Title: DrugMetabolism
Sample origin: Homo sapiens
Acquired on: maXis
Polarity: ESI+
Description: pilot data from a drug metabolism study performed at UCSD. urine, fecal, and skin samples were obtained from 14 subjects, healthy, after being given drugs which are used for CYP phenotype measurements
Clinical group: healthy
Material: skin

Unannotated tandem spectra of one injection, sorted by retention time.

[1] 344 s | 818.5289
Ion m/z | Int.
----- | -----
818.5283 | 100
816.7645 | 1
816.5541 | 11
816.0502 | 9
815.6265 | 1
815.5328 | 1
807.5236 | 1
785.5188 | 1
692.9205 | 1
505.3519 | 1
358.2707 | 1
283.1766 | 1
232.1283 | 1
221.1380 | 1
210.1171 | 1
199.1224 | 1
177.1104 | 1
166.0873 | 1
133.0815 | 1
97.0990 | 1
89.0541 | 2

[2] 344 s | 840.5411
Ion m/z | Int.
----- | -----
840.5433 | 100
838.7213 | 1
838.5614 | 9
838.0609 | 13
837.9859 | 1
837.6323 | 2
837.5966 | 2
837.5428 | 2
837.0526 | 2
836.5343 | 2
819.0234 | 2
818.5374 | 2
808.0305 | 3
807.5403 | 3
797.0151 | 2
796.4979 | 2
675.4941 | 2
593.3427 | 2
483.3383 | 2
460.3166 | 1
459.2964 | 2
390.2654 | 1
337.1199 | 2
314.7686 | 3
314.2420 | 2
177.1147 | 2
144.0748 | 3
133.0829 | 3

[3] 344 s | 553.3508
Ion m/z | Int.
----- | -----
553.3506 | 100
551.3928 | 3
550.6320 | 3
550.3986 | 1
546.3492 | 1
545.7106 | 1
540.4194 | 2
529.9546 | 1
523.2773 | 2
509.2758 | 2
476.6762 | 1
435.2142 | 2
421.2421 | 1
412.3445 | 1
393.9347 | 2
351.1732 | 2
314.2526 | 1
281.2522 | 1
268.1452 | 1
232.1340 | 1
210.1173 | 4
166.0879 | 4
158.0982 | 1
144.0754 | 3
133.0876 | 1
80.0505 | 2

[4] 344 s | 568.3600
Ion m/z | Int.
----- | -----
568.3613 | 100
566.7059 | 6
566.4330 | 5
566.3474 | 6
565.9139 | 5
565.5720 | 14
565.3789 | 5
565.3296 | 6
565.2621 | 6
561.0247 | 5
545.3953 | 5
439.2584 | 5
411.3615 | 9
407.7433 | 5
355.2571 | 6
310.3027 | 6
310.2805 | 5
299.3065 | 6
282.2798 | 7
214.1177 | 5
207.1358 | 7
187.1151 | 5
179.1031 | 5
166.0865 | 5
155.0966 | 6
146.0918 | 7
144.0735 | 5
89.0569 | 10

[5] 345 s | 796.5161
Ion m/z | Int.
----- | -----
796.5156 | 100
794.5379 | 9
794.0396 | 9
793.5219 | 1
792.5583 | 1
786.0187 | 1
763.5206 | 1
341.3412 | 1
309.1946 | 1
221.1373 | 1
210.1166 | 1
188.1009 | 1
177.1120 | 1
166.0875 | 1
133.0829 | 1
117.0865 | 1
89.0550 | 1

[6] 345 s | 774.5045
Ion m/z | Int.
----- | -----
774.5027 | 100
772.5268 | 8
772.0256 | 7
771.5073 | 1
764.0139 | 1
459.3218 | 2
337.1014 | 1
243.1520 | 1
232.1292 | 1
221.1388 | 2
188.0979 | 1
183.1055 | 1
177.1101 | 2
166.0896 | 1
133.0837 | 3

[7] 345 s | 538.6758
Ion m/z | Int.
----- | -----
538.6743 | 100
536.6816 | 2
536.6170 | 14
535.4001 | 3
528.0214 | 2
492.3175 | 2
457.3542 | 2
432.8743 | 2
417.2018 | 2
390.4371 | 2
282.2759 | 2
281.0350 | 2
232.1513 | 2
207.2094 | 2
177.1106 | 3
175.0757 | 2
146.0876 | 2
133.0833 | 2
124.0741 | 4
89.0563 | 3
85.0997 | 3
83.0826 | 2

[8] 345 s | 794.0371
Ion m/z | Int.
----- | -----
794.0338 | 100
792.0564 | 11
791.5514 | 34
790.5771 | 12
790.4953 | 9
787.0316 | 12
785.5276 | 8
764.5094 | 10
764.0107 | 11
752.9984 | 7
681.6875 | 8
421.2430 | 11
377.2244 | 13
358.2717 | 9
337.1000 | 24
276.1562 | 8
265.1670 | 8
243.1169 | 11
221.1381 | 22
210.1152 | 13
199.1246 | 12
188.1031 | 13
177.1072 | 14
166.0870 | 20
144.0734 | 20
133.0836 | 45
118.0946 | 8

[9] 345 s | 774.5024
Ion m/z | Int.
----- | -----
774.5020 | 100
772.5271 | 8
772.0257 | 8
764.0093 | 1
763.5087 | 1
741.4897 | 1
254.1417 | 1
199.1258 | 1
177.1100 | 1
133.0836 | 2
89.0555 | 1

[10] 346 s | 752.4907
Ion m/z | Int.
----- | -----
752.4891 | 100
750.5106 | 6
750.0114 | 6
749.4730 | 1
741.4957 | 1
265.1644 | 1
188.1012 | 1
177.1115 | 1
166.0878 | 1
155.0975 | 1
144.0749 | 1
133.0848 | 3
89.0563 | 1

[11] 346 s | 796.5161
Ion m/z | Int.
----- | -----
796.5154 | 100
795.0001 | 3
794.5326 | 13
794.3965 | 2
794.0372 | 12
793.5235 | 3
793.4344 | 3
792.5774 | 3
792.5282 | 3
764.5012 | 2
764.0107 | 2
763.5311 | 2
753.4910 | 4
752.9882 | 8
752.4992 | 7
751.4907 | 3
524.3517 | 2
402.7969 | 2
402.2974 | 2
337.1034 | 3
294.1551 | 2
232.1212 | 2
224.9939 | 2
210.1190 | 3
177.1165 | 2
166.0889 | 4
117.0875 | 4
89.0566 | 3

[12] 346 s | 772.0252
Ion m/z | Int.
----- | -----
772.0241 | 100
770.0438 | 7
769.6716 | 15
769.5563 | 9
768.4872 | 21
763.5124 | 9
741.9866 | 14
741.4969 | 18
730.4747 | 9
421.2354 | 7
377.2093 | 8
341.3194 | 7
276.1596 | 6
254.1411 | 18
251.1361 | 7
232.1297 | 13
221.1383 | 6
210.1138 | 8
199.1267 | 11
188.1237 | 6
177.1139 | 19
166.0874 | 8
133.0829 | 31
117.0849 | 6
89.0556 | 16
87.0392 | 9
83.0816 | 11

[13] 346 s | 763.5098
Ion m/z | Int.
----- | -----
763.5096 | 24
761.9826 | 22
761.9460 | 14
761.5606 | 21
761.4819 | 71
760.9796 | 60
760.5458 | 28
760.4776 | 100
759.9647 | 14
759.5162 | 11
731.9845 | 10
731.4872 | 22
730.9823 | 40
730.4824 | 35
254.1519 | 13
233.1718 | 12
232.1263 | 16
221.1388 | 19
210.1294 | 10
197.2272 | 12
188.1005 | 10
177.1102 | 32
175.1319 | 15
166.0901 | 43
133.0820 | 49
117.0857 | 12
89.0563 | 29
87.0399 | 15

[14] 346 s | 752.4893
Ion m/z | Int.
----- | -----
752.4888 | 100
750.5123 | 7
750.0102 | 9
741.9951 | 1
741.4959 | 1
719.4863 | 1
188.1001 | 1
177.1113 | 1
166.0872 | 1
133.0843 | 2

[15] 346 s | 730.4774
Ion m/z | Int.
----- | -----
730.4760 | 100
728.4998 | 5
727.9994 | 7
719.9845 | 1
719.4786 | 1
221.1375 | 1
188.1026 | 1
177.1104 | 2
133.0832 | 2
89.0551 | 1

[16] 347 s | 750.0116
Ion m/z | Int.
----- | -----
750.0112 | 100
748.4874 | 9
747.5293 | 19
746.4874 | 12
742.5020 | 6
742.0028 | 12
741.5070 | 7
719.9828 | 12
719.4891 | 13
708.4662 | 7
402.3027 | 8
377.2129 | 13
341.3390 | 8
298.1754 | 7
254.1415 | 7
221.1395 | 19
188.1042 | 13
177.1098 | 23
144.0743 | 12
136.0752 | 7
133.0844 | 33
89.0548 | 19

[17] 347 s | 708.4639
Ion m/z | Int.
----- | -----
708.4632 | 100
706.4855 | 6
705.9847 | 8
698.4704 | 1
697.9687 | 1
697.4730 | 1
221.1388 | 1
188.1023 | 1
177.1103 | 1
133.0826 | 2
89.0550 | 1

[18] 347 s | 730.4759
Ion m/z | Int.
----- | -----
730.4751 | 100
728.4971 | 5
727.9999 | 6
719.9866 | 1
719.4846 | 1
697.9858 | 1
697.4572 | 1
320.1793 | 1
188.1017 | 1
177.1133 | 1
166.0864 | 1
144.0720 | 1
133.0809 | 2
89.0555 | 1

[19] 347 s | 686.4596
Ion m/z | Int.
----- | -----
686.4499 | 100
684.4732 | 4
683.9713 | 5
675.9569 | 1
675.4562 | 1
563.3757 | 1
389.2519 | 1
341.3417 | 1
273.1903 | 1
265.1641 | 1
244.1657 | 1
243.1512 | 1
233.1736 | 1
221.1355 | 2
215.1425 | 1
199.1228 | 1
186.1221 | 2
177.1113 | 4
175.1311 | 1
168.1052 | 1
157.1017 | 1
155.0995 | 1
144.0748 | 1
133.0838 | 4
117.0876 | 2
89.0554 | 3
87.0386 | 1
81.0271 | 1

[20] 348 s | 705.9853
Ion m/z | Int.
----- | -----
705.9841 | 100
703.5085 | 5
703.4175 | 5
702.4824 | 4
698.4683 | 4
697.9725 | 13
697.4680 | 12
380.2979 | 5
377.2219 | 4
365.1335 | 5
341.3360 | 5
336.2530 | 4
333.1895 | 6
298.1689 | 5
276.1595 | 5
221.1378 | 8
199.1293 | 7
188.1017 | 12
177.1112 | 15
166.0873 | 13
155.0966 | 7
144.0745 | 13
133.0839 | 26
89.0560 | 8

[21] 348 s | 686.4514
Ion m/z | Int.
----- | -----
686.4501 | 100
684.4730 | 4
683.9724 | 7
675.9620 | 1
675.4598 | 1
273.1855 | 1
244.1632 | 1
243.1518 | 1
221.1385 | 1
215.1445 | 1
186.1224 | 1
177.1116 | 2
133.0819 | 1
117.0871 | 1
89.0548 | 1

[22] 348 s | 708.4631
Ion m/z | Int.
----- | -----
708.4625 | 100
706.4849 | 5
705.9874 | 7
697.9705 | 1
697.4717 | 1
675.9583 | 1
675.4540 | 1
365.1365 | 1
232.1308 | 1
188.1016 | 1
177.1103 | 1
166.0880 | 1
144.0760 | 1
133.0832 | 2
89.0551 | 1

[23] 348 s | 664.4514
Ion m/z | Int.
----- | -----
662.4602 | 60
661.9581 | 89
661.3951 | 13
653.9482 | 13
653.4401 | 20
538.3291 | 15
353.2158 | 12
265.1623 | 15
243.1508 | 24
221.1377 | 36
210.1199 | 11
199.1240 | 31
177.1101 | 99
155.0983 | 39
146.0913 | 19
144.0756 | 11
133.0832 | 100
124.0792 | 11
117.0869 | 18
89.0548 | 70
87.0404 | 12

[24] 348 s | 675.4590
Ion m/z | Int.
----- | -----
675.4532 | 46
673.4786 | 25
673.4349 | 27
672.9224 | 63
672.4230 | 46
549.3179 | 37
421.2391 | 25
365.1367 | 37
358.2694 | 28
291.7150 | 30
233.1740 | 77
232.1276 | 38
221.1356 | 25
210.1146 | 48
204.1544 | 40
188.1031 | 55
177.1087 | 79
175.1313 | 64
166.1264 | 59
166.0899 | 53
157.1227 | 29
144.0748 | 35
137.1052 | 59
133.0832 | 100
117.0874 | 72
115.0728 | 38
108.0824 | 61
89.0547 | 63

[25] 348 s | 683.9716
Ion m/z | Int.
----- | -----
683.9713 | 100
680.9407 | 5
675.9583 | 10
675.4628 | 10
653.9502 | 7
505.3342 | 6
447.2937 | 6
389.2599 | 5
341.3406 | 6
265.1655 | 6
244.1688 | 5
232.1319 | 5
221.1401 | 13
215.1439 | 7
210.1259 | 5
199.1277 | 8
188.1063 | 10
186.1228 | 10
177.1102 | 19
175.1270 | 5
166.0887 | 14
157.1034 | 6
144.0745 | 9
133.0812 | 22
117.0881 | 9
89.0556 | 29

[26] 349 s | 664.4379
Ion m/z | Int.
----- | -----
664.4371 | 100
662.4592 | 4
661.9595 | 6
653.9444 | 1
653.4448 | 1
221.1361 | 1
199.1247 | 1
177.1113 | 2
166.0887 | 1
133.0822 | 2
89.0542 | 1

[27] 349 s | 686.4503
Ion m/z | Int.
----- | -----
686.4504 | 100
684.4716 | 4
683.9735 | 4
675.4533 | 1
653.9575 | 1
653.4463 | 1
621.4186 | 1
505.3326 | 1
503.3163 | 1
447.2938 | 1
389.2504 | 1
273.1929 | 1
254.1427 | 1
244.1644 | 1
243.1555 | 1
215.1452 | 1
214.1369 | 1
188.0998 | 1
186.1228 | 2
177.1112 | 1
175.1331 | 1
166.0882 | 1
157.1005 | 1
133.0833 | 2
117.0894 | 2
99.0776 | 1
89.0562 | 1

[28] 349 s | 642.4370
Ion m/z | Int.
----- | -----
640.4532 | 55
639.9440 | 73
631.9352 | 15
631.4376 | 13
516.3313 | 11
385.3681 | 11
341.3408 | 14
265.1653 | 17
243.1504 | 27
233.1747 | 11
232.1315 | 10
221.1387 | 53
199.1245 | 44
177.1098 | 98
175.1311 | 11
161.1153 | 10
155.0989 | 16
146.0917 | 20
144.0724 | 10
134.0883 | 13
133.0830 | 100
131.0699 | 13
124.0781 | 23
117.0877 | 20
102.0630 | 14
97.0973 | 13
89.0551 | 71
85.0974 | 12

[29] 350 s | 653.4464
Ion m/z | Int.
----- | -----
653.4497 | 40
651.4166 | 50
650.9109 | 72
650.4113 | 100
527.3064 | 20
358.2723 | 18
338.1095 | 17
337.1050 | 87
336.2568 | 21
314.2451 | 17
276.1551 | 22
254.1422 | 33
233.1739 | 16
232.1296 | 45
221.1380 | 18
215.1495 | 21
210.1152 | 61
188.1026 | 55
186.1253 | 19
177.1115 | 76
166.0885 | 64
144.0747 | 33
137.1038 | 20
133.0836 | 96
117.0881 | 35
108.0830 | 29
89.0552 | 95
85.0965 | 18

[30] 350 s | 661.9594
Ion m/z | Int.
----- | -----
661.9594 | 100
659.4674 | 11
658.9315 | 16
653.9479 | 17
653.4444 | 21
632.4386 | 13
631.9335 | 22
631.4235 | 15
620.4136 | 16
505.2901 | 16
496.8336 | 14
409.2604 | 18
333.1883 | 18
276.1568 | 12
265.1624 | 20
247.8260 | 18
232.1313 | 13
210.1172 | 20
199.1236 | 12
188.0999 | 37
177.1114 | 38
175.1324 | 14
166.0890 | 27
144.0736 | 14
133.0832 | 46
89.0542 | 17
87.0394 | 15
81.0253 | 13

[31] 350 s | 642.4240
Ion m/z | Int.
----- | -----
642.4238 | 100
640.4473 | 3
639.9482 | 5
631.9336 | 1
631.4334 | 1
609.4174 | 1
505.2942 | 1
221.1380 | 1
210.1173 | 1
188.1014 | 1
177.1099 | 1
166.0896 | 1
133.0847 | 1
117.0864 | 1
89.0561 | 1

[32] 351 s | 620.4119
Ion m/z | Int.
----- | -----
620.4108 | 100
618.4352 | 2
617.9352 | 3
609.9181 | 1
609.4178 | 1
558.0157 | 1
540.0052 | 3
477.9907 | 1
475.9931 | 1
455.9861 | 1
413.9742 | 1
393.9691 | 1
221.1383 | 1
188.1040 | 1
177.1115 | 2
166.0897 | 1
144.0748 | 1
133.0827 | 2
89.0555 | 1

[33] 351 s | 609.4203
Ion m/z | Int.
----- | -----
609.4215 | 64
606.8871 | 35
606.3854 | 30
483.7867 | 13
483.2809 | 29
421.2358 | 12
377.2090 | 20
358.2692 | 23
336.2550 | 12
333.1850 | 16
314.2453 | 12
309.1931 | 13
298.1717 | 16
254.1427 | 54
232.1311 | 51
221.1379 | 19
210.1177 | 61
199.1239 | 19
188.1023 | 48
177.1101 | 61
166.0879 | 100
144.0731 | 41
133.0831 | 63
117.0858 | 11
89.0545 | 74
87.0389 | 14
85.0957 | 32
83.0825 | 13

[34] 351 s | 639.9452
Ion m/z | Int.
----- | -----
639.9419 | 100
637.4484 | 21
636.4008 | 13
631.9395 | 22
631.4354 | 14
609.9214 | 15
609.4164 | 19
483.2768 | 16
421.2343 | 12
377.2158 | 17
325.2009 | 9
311.2951 | 12
298.1629 | 11
276.1560 | 18
254.1387 | 13
232.1264 | 10
221.1386 | 13
210.1164 | 13
199.1254 | 10
188.1032 | 13
177.1105 | 25
166.0846 | 19
144.0760 | 29
133.0834 | 48
124.0795 | 12
117.0828 | 9
89.0561 | 52
85.0963 | 12

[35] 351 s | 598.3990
Ion m/z | Int.
----- | -----
598.3983 | 100
596.4235 | 2
595.9210 | 3
587.9091 | 1
587.4067 | 2
221.1381 | 1
199.1241 | 1
188.1041 | 1
177.1115 | 2
166.0898 | 1
133.0827 | 2
89.0550 | 2

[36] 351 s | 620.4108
Ion m/z | Int.
----- | -----
620.4112 | 100
618.4371 | 2
617.9348 | 2
609.9207 | 1
587.4071 | 1
558.0170 | 3
541.0123 | 1
540.0059 | 5
483.2849 | 1
477.9882 | 2
475.9929 | 1
455.9862 | 1
415.9744 | 1
413.9754 | 1
393.9738 | 1
351.9583 | 1
331.9542 | 1
289.9453 | 1
269.9392 | 1
245.9354 | 1
221.1382 | 1
210.1145 | 1
188.1060 | 1
177.1099 | 1
166.0896 | 1
144.0741 | 1
133.0831 | 2
89.0554 | 1

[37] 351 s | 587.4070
Ion m/z | Int.
----- | -----
587.4062 | 34
585.4413 | 15
584.9318 | 15
584.3719 | 30
569.3183 | 17
558.0218 | 23
461.7687 | 34
461.2661 | 45
421.2418 | 30
377.2174 | 29
336.7606 | 17
336.2588 | 19
314.7511 | 16
314.2443 | 15
276.1548 | 21
254.1441 | 36
253.2901 | 14
232.1293 | 60
221.1387 | 21
210.1163 | 55
188.1012 | 93
177.1105 | 58
166.0889 | 73
144.0741 | 87
133.0833 | 99
117.0882 | 13
89.0551 | 100
83.0816 | 19

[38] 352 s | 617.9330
Ion m/z | Int.
----- | -----
617.9330 | 39
615.4254 | 12
610.4243 | 9
609.9239 | 17
609.4185 | 27
587.4012 | 13
558.0132 | 31
541.0115 | 12
540.0050 | 100
477.9932 | 28
475.9951 | 16
455.9886 | 21
415.9716 | 11
413.9760 | 11
393.9713 | 24
377.2169 | 13
331.9521 | 12
289.9409 | 12
276.1589 | 12
269.9325 | 12
254.1395 | 14
245.9360 | 15
210.1158 | 11
177.1085 | 14
166.0923 | 10
144.0742 | 9
133.0820 | 34
89.0547 | 15

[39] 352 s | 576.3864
Ion m/z | Int.
----- | -----
576.3851 | 100
574.4081 | 2
573.9044 | 1
565.8977 | 1
565.3961 | 1
199.1244 | 1
177.1106 | 2
155.0977 | 1
133.0829 | 2
89.0547 | 2

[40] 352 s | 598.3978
Ion m/z | Int.
----- | -----
598.3984 | 100
596.4189 | 2
595.9194 | 2
587.9067 | 1
587.4092 | 2
565.8995 | 1
565.4004 | 1
188.1031 | 1
177.1118 | 1
144.0746 | 1
133.0835 | 2
89.0553 | 1

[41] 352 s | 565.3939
Ion m/z | Int.
----- | -----
565.3906 | 45
563.3574 | 12
562.8611 | 13
562.3680 | 15
439.7601 | 17
439.2463 | 14
421.2437 | 20
377.2156 | 19
358.7754 | 13
333.1913 | 13
314.7421 | 12
314.2454 | 17
276.1554 | 11
254.1390 | 22
232.1301 | 46
221.1401 | 20
210.1150 | 39
188.1020 | 64
177.1103 | 31
175.0943 | 13
166.0894 | 54
144.0750 | 41
133.0818 | 82
127.1434 | 14
117.0878 | 11
113.1292 | 11
89.0548 | 100
85.0968 | 17

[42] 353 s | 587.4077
Ion m/z | Int.
----- | -----
585.3740 | 46
584.8699 | 81
584.3703 | 60
571.3340 | 31
569.3114 | 14
558.0125 | 24
555.3710 | 16
554.8736 | 45
461.2675 | 14
422.2429 | 14
380.7870 | 17
377.2096 | 16
286.2438 | 13
254.1409 | 57
232.1288 | 16
221.1380 | 36
210.1194 | 46
199.1273 | 19
188.1018 | 70
177.1112 | 60
166.0897 | 87
151.1389 | 14
144.0732 | 29
133.0840 | 100
112.1121 | 13
107.0706 | 19
89.0559 | 99
85.0978 | 19

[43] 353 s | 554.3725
Ion m/z | Int.
----- | -----
554.3718 | 100
552.3961 | 2
551.8925 | 1
543.8823 | 2
543.3847 | 1
417.2418 | 1
221.1364 | 1
199.1256 | 1
188.1024 | 1
177.1110 | 3
166.0903 | 1
155.0993 | 1
144.0762 | 1
133.0834 | 3
89.0550 | 2

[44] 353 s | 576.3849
Ion m/z | Int.
----- | -----
576.3846 | 100
574.4149 | 1
573.9066 | 1
565.8967 | 1
565.3932 | 1
337.1058 | 1
221.1376 | 1
188.0995 | 1
177.1092 | 1
166.0867 | 1
144.0741 | 1
133.0843 | 1
117.0880 | 1
89.0569 | 1

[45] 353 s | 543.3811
Ion m/z | Int.
----- | -----
541.4124 | 16
540.3482 | 16
481.2646 | 18
421.2452 | 24
419.2227 | 15
417.7420 | 26
417.2411 | 46
377.2157 | 42
358.2704 | 33
341.3397 | 15
336.2575 | 17
333.1883 | 29
314.2408 | 19
298.1671 | 15
283.1710 | 22
232.1301 | 45
221.1394 | 28
210.1136 | 67
188.1025 | 76
177.1098 | 54
166.0883 | 88
144.0754 | 100
133.0826 | 88
99.1110 | 16
97.0968 | 25
89.0545 | 95
86.1005 | 16
85.0967 | 19

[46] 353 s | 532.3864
Ion m/z | Int.
----- | -----
529.8918 | 8
521.3693 | 27
406.2506 | 8
395.2262 | 11
341.3494 | 8
243.1513 | 18
221.1370 | 46
210.1157 | 9
199.1229 | 45
188.1043 | 14
178.1158 | 10
177.1115 | 75
164.1027 | 8
155.0985 | 51
146.0906 | 19
133.0838 | 100
131.0668 | 8
124.0789 | 12
117.0877 | 10
102.0632 | 32
89.0553 | 48
87.0401 | 8
85.0991 | 15
80.0465 | 8

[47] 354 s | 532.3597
Ion m/z | Int.
----- | -----
532.3587 | 100
530.3810 | 1
521.8668 | 1
521.3707 | 1
395.2296 | 1
232.1283 | 1
221.1382 | 2
210.1153 | 1
199.1234 | 1
177.1110 | 2
155.0970 | 1
144.0743 | 1
133.0836 | 3
124.0790 | 1
102.0618 | 1
89.0555 | 3

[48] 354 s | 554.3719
Ion m/z | Int.
----- | -----
554.3715 | 100
552.3909 | 1
543.8848 | 2
543.3820 | 1
358.2718 | 1
254.1405 | 1
239.2406 | 1
210.1118 | 1
188.1037 | 1
177.1113 | 1
166.0848 | 1
133.0829 | 2
89.0567 | 2

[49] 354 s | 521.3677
Ion m/z | Int.
----- | -----
513.4086 | 13
481.2622 | 15
471.3297 | 11
421.2361 | 14
395.7248 | 22
395.2262 | 40
384.7498 | 9
383.3154 | 12
377.2073 | 19
336.2535 | 10
297.3060 | 11
254.1449 | 25
232.1267 | 30
221.1404 | 16
210.1154 | 40
189.1035 | 9
188.1015 | 70
177.1119 | 37
175.0948 | 11
166.0898 | 72
144.0739 | 18
141.1577 | 10
133.0828 | 59
125.1294 | 10
111.1144 | 10
90.0623 | 11
89.0551 | 100
85.0967 | 10

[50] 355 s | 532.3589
Ion m/z | Int.
----- | -----
532.3582 | 100
530.3793 | 1
529.8786 | 1
521.8651 | 1
521.3678 | 1
473.3149 | 1
373.7169 | 1
361.1941 | 1
232.1272 | 1
221.1350 | 1
210.1182 | 1
177.1083 | 1
166.0896 | 1
89.0562 | 2

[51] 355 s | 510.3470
Ion m/z | Int.
----- | -----
510.3462 | 100
499.8493 | 1
373.2157 | 1
221.1395 | 1
199.1224 | 1
188.1045 | 1
177.1125 | 1
133.0840 | 2
89.0544 | 1
85.0974 | 1
